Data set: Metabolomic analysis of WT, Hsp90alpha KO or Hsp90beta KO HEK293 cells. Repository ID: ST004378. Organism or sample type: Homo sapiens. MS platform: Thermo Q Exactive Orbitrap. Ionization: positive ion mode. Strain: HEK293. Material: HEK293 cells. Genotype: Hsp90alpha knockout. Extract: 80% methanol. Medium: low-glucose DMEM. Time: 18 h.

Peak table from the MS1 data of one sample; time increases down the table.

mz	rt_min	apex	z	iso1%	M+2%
294.095	10.92	3.8e5	-	-	-
824.802	10.92	3.1e5	-	-	-
100.357	10.92	2.1e5	-	-	-
130.724	10.92	2.1e5	-	-	-
274.122	10.92	2.0e5	-	-	-
84.200	10.92	1.6e5	-	-	-
533.142	10.92	1.2e5	-	-	-
121.764	10.92	1.1e5	-	-	-
367.177	10.94	3.6e5	-	-	-
795.279	10.94	3.4e5	-	-	-
71.072	10.94	1.6e5	-	-	-
703.746	10.96	3.9e5	-	-	-
265.715	10.96	2.7e5	-	-	-
73.377	10.96	2.3e5	-	-	-
84.204	10.96	2.2e5	-	-	-
349.073	10.96	2.1e5	-	-	-
540.023	10.96	1.3e5	-	-	-
522.174	10.96	1.1e5	-	-	-
146.343	10.96	1.1e5	-	-	-
144.937	10.96	1.1e5	-	-	-
79.519	10.98	6.6e4	-	-	-
857.288	11.00	3.5e5	-	-	-
540.003	11.00	3.2e5	-	-	-
163.084	11.00	2.6e5	-	-	-
367.101	11.00	2.5e5	-	-	-
80.973	11.00	2.3e5	-	-	-
84.199	11.00	1.6e5	-	-	-
765.754	11.00	1.2e5	-	-	-
84.198	11.00	1.1e5	-	-	-
238.523	11.00	1.1e5	-	-	-
104.107	11.04	2.3e5	-	-	-
736.230	11.04	9.9e4	-	-	-
83.918	11.06	2.5e5	-	-	-
683.467	11.06	2.0e5	-	-	-
981.304	11.06	2.0e5	-	-	-
71.073	11.06	1.1e5	-	-	-
86.096	11.08	3.3e5	-	-	-
76.020	11.08	8.5e4	-	-	-
79.779	11.08	7.9e4	-	-	-
77.021	11.10	2.1e5	-	-	-
